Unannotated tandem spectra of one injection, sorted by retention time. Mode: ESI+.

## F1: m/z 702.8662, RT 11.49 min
(226.951 100),(158.965 27),(362.910 12),(700.632 6),(158.935 6),(699.657 5),(699.620 4)

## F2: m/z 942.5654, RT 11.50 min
(226.951 100),(158.964 33),(670.618 19),(671.614 9),(294.935 8)

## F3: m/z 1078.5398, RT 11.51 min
(226.950 100),(362.925 16),(294.940 14),(158.962 6),(430.912 6)

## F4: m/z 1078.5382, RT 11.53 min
(226.952 100),(294.937 17),(362.925 17),(158.965 16),(430.914 5)

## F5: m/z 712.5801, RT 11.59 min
(644.588 100),(645.599 37),(647.565 15),(644.492 11),(709.630 10),(646.587 10),(709.566 9),(645.488 7),(226.945 7),(710.621 7)
(135.001 6),(712.576 6)

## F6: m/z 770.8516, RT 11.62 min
(226.949 100),(362.924 17),(158.962 14),(294.937 8),(768.752 6),(430.907 6),(228.962 4)

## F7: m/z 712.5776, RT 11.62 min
(644.583 100),(647.563 54),(645.600 50),(645.508 15),(648.558 14),(709.611 12),(646.581 11),(647.439 9),(644.446 8),(158.960 7)
(226.937 7),(200.945 7),(648.516 6),(710.701 6)

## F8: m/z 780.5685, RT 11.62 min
(644.598 100),(645.588 42),(647.556 36),(646.591 12),(226.954 11),(648.549 11),(709.619 9),(710.568 7),(243.939 6),(644.449 6)
(645.447 6),(263.045 6),(371.048 6),(437.190 6)

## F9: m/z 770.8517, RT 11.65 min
(226.951 100),(158.964 16),(362.921 16),(294.935 14),(430.917 11)

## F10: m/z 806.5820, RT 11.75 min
(670.609 100),(671.599 48),(226.951 36),(158.964 24),(362.927 19),(672.579 11),(672.621 10),(804.611 8),(265.965 8),(294.936 8)
(243.947 6),(670.458 6),(203.068 6),(181.085 6)

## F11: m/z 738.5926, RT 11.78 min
(670.613 100),(226.950 55),(671.611 40),(670.516 20),(226.924 15),(158.960 12),(672.610 11),(362.912 7),(671.507 6),(294.929 5)
(670.467 5),(233.126 4),(264.238 4),(673.603 4)

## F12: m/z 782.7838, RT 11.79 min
(782.776 100),(226.952 24),(158.970 21),(644.595 16),(716.704 11),(647.548 11),(135.008 11),(226.922 11),(501.511 9),(648.571 8)
(294.941 7),(500.463 7),(243.942 6),(500.532 6)

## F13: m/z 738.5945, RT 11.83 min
(670.605 100),(671.613 45),(226.950 29),(672.605 13),(735.586 8),(135.002 8),(362.926 7),(670.495 6),(227.957 6),(343.221 6)
(158.958 6),(330.227 5),(227.924 5),(498.893 4)

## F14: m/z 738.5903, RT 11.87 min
(670.604 100),(671.597 51),(226.951 50),(672.613 14),(158.961 12),(373.230 9),(670.433 8),(362.927 8),(294.933 6),(673.626 6)
(671.502 5),(354.044 5),(329.915 5),(296.937 5)

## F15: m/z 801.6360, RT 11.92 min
(801.634 100),(226.951 75),(369.241 66),(433.287 52),(158.963 35),(401.274 26),(670.604 15),(362.928 13),(370.224 13),(799.620 12)
(430.914 12),(402.263 10),(434.260 10),(294.942 9)

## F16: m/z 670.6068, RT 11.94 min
(670.605 100),(226.949 15),(158.958 6),(270.978 5),(667.558 3),(430.908 3),(553.401 3),(205.025 3),(218.912 3),(265.940 3)
(213.026 3)

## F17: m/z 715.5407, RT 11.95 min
(349.194 100),(647.549 61),(648.579 24),(648.546 22),(226.951 21),(350.196 15),(713.244 12),(647.455 9),(200.950 9),(645.587 9)
(713.605 8),(243.931 8),(649.527 7),(648.417 7)

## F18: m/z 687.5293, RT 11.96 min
(319.187 100),(685.430 78),(687.522 36),(685.608 21),(320.189 14),(226.954 12),(684.626 11),(685.348 10),(158.966 8),(684.576 7)
(685.510 6),(533.005 5),(149.119 5),(616.407 5)

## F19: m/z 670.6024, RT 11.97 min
(670.607 100),(226.946 36),(158.959 12),(192.951 8),(627.588 5),(194.996 5),(668.538 5),(260.008 5),(107.963 5),(129.948 5)
(667.554 5),(294.943 4),(409.135 4)

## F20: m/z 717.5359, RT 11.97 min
(349.194 100),(717.537 48),(647.548 18),(350.198 16),(226.951 16),(648.564 10),(349.124 9),(715.615 7),(158.967 5),(243.938 4)

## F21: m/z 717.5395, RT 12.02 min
(349.197 100),(717.537 37),(350.197 19),(226.949 16),(647.563 7),(158.964 5),(243.940 5),(648.563 4)

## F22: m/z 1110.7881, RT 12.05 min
(430.913 100),(226.950 83),(362.923 70),(498.893 49),(566.885 41),(634.872 27),(158.962 21),(226.916 18),(702.864 18),(270.976 11)
(430.858 10),(336.929 10),(243.949 10),(362.866 9)

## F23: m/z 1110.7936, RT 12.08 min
(226.950 100),(430.912 97),(362.928 52),(498.907 41),(566.892 27),(158.967 21),(498.870 20),(294.934 18),(270.970 18),(634.863 17)
(770.854 12),(702.836 10),(364.914 9),(838.840 9)

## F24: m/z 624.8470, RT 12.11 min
(622.029 100),(216.924 24),(540.004 22),(623.032 22),(226.954 22),(200.952 18),(158.963 15),(135.000 9),(218.917 8),(477.977 7)
(558.018 7),(264.271 7),(336.928 7),(331.954 6)

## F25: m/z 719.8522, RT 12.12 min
(226.952 100),(349.199 53),(243.939 35),(158.960 25),(717.546 24),(294.943 17),(184.075 14),(350.203 12),(200.956 10),(717.695 10)
(310.923 9),(717.382 9),(311.934 8),(176.062 8)

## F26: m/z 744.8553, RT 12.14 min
(200.953 100),(336.927 24),(226.950 20),(184.074 16),(343.220 13),(270.970 13),(158.961 10),(447.916 7),(404.904 6),(472.897 6)
(216.908 6),(404.865 6),(359.209 5),(218.921 5)

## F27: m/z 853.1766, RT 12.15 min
(226.951 100),(243.943 26),(200.952 24),(294.939 18),(310.936 17),(158.956 16),(447.904 14),(362.931 13),(378.913 11),(379.921 11)
(430.896 9),(446.898 8),(184.066 8),(526.259 8)

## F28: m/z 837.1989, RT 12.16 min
(837.199 100),(226.950 23),(355.068 5),(239.099 5),(357.070 5),(362.919 5),(299.062 5),(356.074 4),(300.060 4),(301.065 3)
(158.965 3),(294.933 3),(241.092 3),(169.053 3)

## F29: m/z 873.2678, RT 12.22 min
(226.949 100),(200.952 53),(362.929 30),(158.963 27),(362.905 25),(336.927 24),(394.886 23),(430.917 21),(498.901 15),(326.886 13)
(396.885 12),(560.271 11),(530.848 10),(566.883 9)

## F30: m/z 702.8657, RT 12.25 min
(226.951 100),(184.073 36),(158.963 22),(362.926 12),(430.909 6),(227.956 5)

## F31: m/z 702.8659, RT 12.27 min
(226.950 100),(184.073 50),(158.965 21),(362.927 10),(430.914 5)

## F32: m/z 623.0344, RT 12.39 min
(623.032 100),(540.006 78),(477.990 40),(558.014 35),(393.971 23),(475.996 16),(455.987 14),(413.963 12),(331.958 10),(415.972 9)
(353.954 8),(457.975 7),(541.001 7),(289.947 7)

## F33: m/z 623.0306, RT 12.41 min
(623.031 100),(540.005 96),(477.991 38),(558.013 35),(475.994 27),(455.980 23),(393.971 23),(331.956 21),(415.971 18),(413.971 15)
(541.010 15),(351.956 12),(289.942 11),(287.948 9)

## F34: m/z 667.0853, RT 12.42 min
(622.027 100),(623.034 19),(540.019 12),(393.970 7),(194.933 7),(262.924 6),(382.860 5),(412.491 5),(626.694 5),(539.968 5)
(210.914 5),(495.247 4),(624.020 4),(475.975 4)

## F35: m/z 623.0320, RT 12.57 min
(540.006 100),(623.033 85),(477.990 39),(558.016 31),(475.993 23),(393.971 22),(455.989 19),(331.954 16),(413.978 14),(415.971 14)
(541.012 13),(351.961 9),(289.945 9),(457.982 8)

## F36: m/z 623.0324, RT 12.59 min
(540.008 100),(623.032 95),(477.990 38),(558.016 37),(475.995 26),(393.971 24),(455.989 17),(413.975 17),(415.970 14),(331.950 13)
(541.010 11),(289.941 8),(351.958 7),(457.981 6)

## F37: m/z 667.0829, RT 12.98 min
(622.031 100),(623.015 14),(623.048 12),(621.924 8),(540.008 7),(624.040 5),(477.969 4)

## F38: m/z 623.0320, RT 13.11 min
(540.006 100),(623.031 85),(477.988 38),(558.016 37),(393.968 24),(475.994 23),(455.986 22),(413.976 17),(415.972 14),(541.007 13)
(331.953 12),(351.959 10),(289.941 7),(395.968 6)

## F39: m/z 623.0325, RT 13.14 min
(623.033 100),(540.005 98),(477.989 41),(558.018 37),(393.968 26),(455.988 24),(475.993 23),(415.971 17),(413.978 17),(331.954 11)
(541.006 11),(289.943 10),(351.959 10),(457.987 7)

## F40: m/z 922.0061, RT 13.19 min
(922.015 100),(677.979 10),(301.130 5),(175.022 5),(644.022 5),(866.258 4)

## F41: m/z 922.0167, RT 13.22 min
(922.016 100),(790.007 5),(305.214 4)

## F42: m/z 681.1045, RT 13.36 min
(622.036 100),(623.037 11),(539.987 10),(621.890 6),(539.908 4)

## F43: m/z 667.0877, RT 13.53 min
(622.034 100),(623.022 13),(540.004 10),(621.895 6),(558.015 5)

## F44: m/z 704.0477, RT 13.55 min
(644.014 100),(602.029 17),(645.006 10),(644.967 9),(601.981 7),(423.010 6),(643.876 6),(323.018 6),(587.250 5)

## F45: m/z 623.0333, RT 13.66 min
(540.007 100),(623.031 93),(477.989 44),(558.018 33),(393.967 25),(475.994 24),(455.984 21),(415.974 18),(413.976 16),(331.953 14)
(541.012 12),(351.959 10),(289.943 9),(478.990 7)

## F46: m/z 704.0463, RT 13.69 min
(644.012 100),(644.999 16),(644.884 9),(456.991 8),(601.960 8),(644.938 7),(496.008 6),(452.897 5),(541.048 5),(547.008 5)

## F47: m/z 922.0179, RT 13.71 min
(922.016 100),(622.026 5),(789.976 4),(221.066 4),(250.870 4)

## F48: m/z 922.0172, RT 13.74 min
(922.018 100),(789.995 11),(135.001 4)

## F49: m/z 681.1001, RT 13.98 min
(622.031 100),(540.002 13),(621.917 12),(622.985 10),(558.019 8),(623.060 8),(351.253 6),(393.962 6),(239.098 5)

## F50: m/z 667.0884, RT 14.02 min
(622.033 100),(621.951 19),(623.011 10),(540.006 6),(558.018 5),(477.969 4)

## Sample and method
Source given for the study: animalia
Mass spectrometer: maXis
Preparation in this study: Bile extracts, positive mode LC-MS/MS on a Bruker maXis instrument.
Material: bile
Method: positive mode LC-MS/MS, maXis
Project: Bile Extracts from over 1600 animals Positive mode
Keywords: Bile Acids, Animals, Bile Salts
